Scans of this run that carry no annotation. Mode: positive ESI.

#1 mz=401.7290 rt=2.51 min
84.081[172]
129.101[268]
130.044[106]
136.064[744]
147.076[438]
181.134[162]
182.128[132]
183.112[123]
183.150[112]
197.129[245]
199.104[121]
227.101[436]
233.129[354]
244.130[999]
261.127[197]
281.195[301]
299.208[242]
396.248[109]

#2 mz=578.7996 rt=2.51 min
110.069[50]
217.117[999]
218.121[119]
229.154[97]
245.128[116]
247.133[73]
314.171[236]
315.172[54]
332.161[49]
337.154[52]
350.134[102]
351.139[52]
354.180[52]
376.194[82]
429.221[54]
576.307[63]
577.287[51]
578.803[146]

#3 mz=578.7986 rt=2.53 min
171.112[74]
209.093[62]
217.118[999]
218.124[137]
231.105[52]
266.126[46]
288.189[78]
314.171[317]
315.173[71]
332.144[45]
350.139[48]
354.175[44]
358.159[54]
376.185[61]
428.211[64]
469.203[44]
577.291[46]
578.801[71]

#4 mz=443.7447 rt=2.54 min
195.109[188]
199.107[135]
213.122[167]
217.118[999]
219.131[145]
235.119[841]
244.128[148]
245.131[137]
254.147[119]
266.128[217]
314.171[754]
315.175[168]
316.187[140]
322.178[126]
339.202[145]
363.176[520]
364.181[198]
391.173[158]

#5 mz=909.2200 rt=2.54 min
86.095[95]
87.100[42]
118.091[84]
143.113[51]
171.112[348]
172.116[97]
175.109[276]
186.129[42]
204.089[42]
225.156[58]
242.183[47]
243.165[75]
260.202[55]
288.192[999]
289.198[127]
290.195[44]
409.254[37]
623.036[42]

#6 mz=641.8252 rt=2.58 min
101.072[28]
183.148[52]
187.106[48]
195.117[43]
217.118[285]
241.109[49]
269.106[294]
270.110[55]
271.108[28]
286.178[28]
314.173[999]
315.176[291]
363.176[76]
380.167[33]
397.164[124]
398.156[36]
485.245[35]
641.822[106]

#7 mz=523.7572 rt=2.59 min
102.056[56]
129.103[44]
133.059[90]
136.080[62]
199.103[51]
201.123[78]
211.144[72]
216.098[50]
217.118[999]
218.123[115]
244.093[55]
244.129[109]
245.081[43]
245.111[137]
314.172[553]
315.173[87]
341.213[55]
487.206[47]

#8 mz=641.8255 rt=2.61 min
217.119[131]
244.126[52]
244.163[24]
252.082[38]
266.127[28]
269.107[127]
270.114[25]
296.154[35]
314.171[999]
315.174[158]
316.170[35]
332.146[54]
363.183[35]
364.180[26]
380.173[29]
397.167[80]
573.317[47]
641.828[108]

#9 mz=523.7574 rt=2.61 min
86.095[64]
129.103[130]
133.061[232]
199.106[117]
201.122[263]
216.097[51]
217.118[999]
218.125[215]
229.117[210]
231.094[82]
244.088[84]
244.129[91]
245.115[495]
246.113[72]
314.172[387]
315.173[137]
358.157[60]
490.286[72]

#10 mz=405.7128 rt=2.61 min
85.029[74]
110.072[225]
119.044[86]
120.080[126]
129.101[221]
136.076[999]
147.044[110]
147.076[141]
156.078[92]
169.104[86]
181.097[208]
217.125[95]
227.100[112]
235.122[94]
240.132[87]
244.127[526]
245.074[74]
368.209[98]

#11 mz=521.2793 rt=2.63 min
129.103[61]
133.060[61]
183.144[44]
199.108[113]
201.122[243]
203.108[56]
217.118[999]
218.122[102]
229.121[229]
230.122[54]
231.094[98]
244.096[94]
244.131[107]
245.115[347]
259.091[44]
314.170[95]
358.162[57]
443.216[84]

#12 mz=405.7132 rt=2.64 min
102.054[106]
110.067[210]
114.092[103]
119.045[102]
120.076[156]
129.102[305]
130.046[141]
130.105[137]
136.078[999]
147.072[213]
148.060[102]
155.086[143]
175.098[100]
181.099[200]
202.143[113]
203.101[100]
244.129[705]
261.155[133]

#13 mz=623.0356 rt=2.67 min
289.943[76]
329.957[47]
331.953[58]
351.959[85]
353.958[45]
393.968[176]
395.964[48]
413.976[130]
415.972[191]
455.988[163]
457.983[56]
475.992[212]
477.990[410]
478.987[57]
540.006[929]
541.007[88]
558.016[297]
623.031[999]

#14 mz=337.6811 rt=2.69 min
84.044[69]
84.077[48]
130.050[224]
136.075[304]
143.117[481]
144.120[76]
147.076[605]
148.079[48]
171.111[118]
187.140[44]
227.102[261]
233.128[667]
234.132[81]
244.129[999]
245.131[156]
261.121[172]
262.123[73]
332.161[47]

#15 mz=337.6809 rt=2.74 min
84.045[36]
115.085[31]
130.050[209]
136.075[197]
137.079[32]
143.118[573]
144.121[55]
147.076[573]
148.081[29]
169.097[29]
171.112[81]
227.102[297]
228.107[50]
233.128[564]
234.132[70]
244.129[999]
245.134[130]
261.125[147]

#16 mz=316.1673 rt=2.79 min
84.080[46]
104.053[52]
112.087[94]
120.082[72]
129.103[174]
139.088[69]
157.107[74]
183.123[137]
195.077[50]
200.151[217]
213.089[144]
222.123[52]
227.111[131]
229.153[61]
240.133[90]
255.109[91]
272.136[999]
273.137[175]

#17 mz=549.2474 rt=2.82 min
101.070[41]
147.076[51]
183.149[108]
211.144[192]
213.086[34]
229.155[583]
230.156[74]
241.082[84]
244.093[44]
244.129[999]
258.109[65]
310.213[53]
343.196[66]
355.126[48]
369.139[86]
440.250[49]
483.184[40]
500.210[37]

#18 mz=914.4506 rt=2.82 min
129.099[35]
229.159[48]
230.124[54]
244.130[42]
314.167[38]
344.196[73]
355.164[52]
356.168[38]
439.204[33]
456.218[66]
585.250[104]
586.258[54]
670.330[108]
671.329[31]
680.316[47]
698.333[498]
699.341[145]
914.445[999]

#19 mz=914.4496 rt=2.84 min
133.067[48]
217.114[65]
229.153[57]
244.128[49]
344.179[52]
429.207[47]
505.234[49]
512.315[52]
568.256[53]
585.249[103]
585.348[48]
670.330[108]
671.343[89]
680.323[53]
698.336[684]
699.330[214]
700.359[65]
914.448[999]

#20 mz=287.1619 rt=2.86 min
112.087[284]
113.069[81]
116.070[404]
120.081[279]
127.086[252]
140.084[73]
152.080[89]
154.097[132]
155.081[217]
156.083[106]
157.108[84]
169.109[603]
186.134[849]
187.139[72]
197.102[300]
214.130[999]
215.131[117]
217.133[96]

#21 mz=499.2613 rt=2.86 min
86.097[51]
110.071[81]
195.112[47]
199.110[82]
217.119[870]
218.122[117]
259.090[47]
266.123[98]
296.160[126]
314.171[999]
315.173[192]
318.153[50]
346.149[198]
363.176[202]
446.215[156]
474.208[638]
475.209[192]
476.263[54]

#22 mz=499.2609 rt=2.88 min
86.098[54]
110.072[38]
195.115[56]
199.108[71]
217.118[915]
218.119[67]
266.122[82]
296.161[107]
314.170[999]
315.173[153]
328.678[81]
346.150[213]
347.154[43]
363.176[185]
364.179[58]
446.215[164]
474.209[747]
475.212[160]

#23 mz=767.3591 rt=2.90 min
227.102[290]
230.114[167]
246.142[265]
296.128[348]
296.156[357]
324.152[999]
358.173[404]
437.240[255]
472.236[220]
494.226[250]
522.216[786]
523.218[251]
552.280[216]
554.299[155]
569.300[604]
570.293[279]
607.301[177]
635.299[286]

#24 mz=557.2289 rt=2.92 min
118.086[54]
129.101[79]
136.071[52]
173.128[601]
201.122[230]
213.125[106]
229.119[106]
230.114[54]
231.103[66]
244.129[56]
245.113[999]
246.115[159]
247.071[57]
266.117[55]
283.144[54]
316.159[59]
332.149[50]
546.187[63]

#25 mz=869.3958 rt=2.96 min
230.112[144]
296.125[213]
296.158[114]
324.154[560]
348.178[236]
393.168[122]
437.236[193]
494.220[198]
522.217[999]
523.224[261]
552.272[120]
607.303[226]
635.298[553]
636.302[309]
670.334[164]
671.326[516]
672.322[113]
869.393[126]

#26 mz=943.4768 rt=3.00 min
211.151[118]
230.116[116]
235.112[73]
274.084[85]
284.127[519]
329.178[92]
397.206[278]
496.273[176]
497.254[106]
610.320[211]
625.334[182]
709.413[136]
710.378[140]
730.367[999]
731.354[329]
732.354[88]
838.442[124]
943.467[799]

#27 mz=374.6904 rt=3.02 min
102.056[44]
104.052[94]
120.082[72]
122.059[60]
129.103[137]
130.088[88]
140.071[55]
147.113[261]
167.082[767]
168.084[50]
185.092[450]
186.095[53]
217.133[323]
226.155[165]
233.094[197]
244.165[999]
245.128[110]
245.168[140]

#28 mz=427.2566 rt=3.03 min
86.098[63]
127.087[158]
128.107[466]
139.123[291]
155.081[333]
157.132[111]
167.121[86]
169.096[185]
170.099[55]
185.129[272]
186.126[143]
195.111[100]
213.124[176]
215.137[999]
216.143[57]
255.132[59]
256.129[82]
284.125[308]

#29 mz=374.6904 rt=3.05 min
102.056[63]
104.054[49]
120.082[62]
122.059[51]
129.102[150]
130.087[122]
140.071[83]
147.113[320]
167.082[865]
168.086[46]
185.092[482]
217.134[336]
226.155[118]
227.141[40]
233.094[223]
244.166[999]
245.128[131]
245.169[181]

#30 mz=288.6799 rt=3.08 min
83.063[31]
93.043[43]
107.060[30]
110.072[999]
111.072[84]
116.071[199]
138.063[41]
146.066[37]
147.036[30]
167.063[33]
170.065[95]
178.134[613]
179.138[42]
183.149[70]
198.058[80]
223.154[514]
224.159[127]
251.149[181]

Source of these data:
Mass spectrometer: maXis
Treatment: Chenodeoxycholic acid
Time: 0 h
Setting: bioreactor
Data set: Bile Acid Bioreactor Samples
Tags: Bile Acids
Accession: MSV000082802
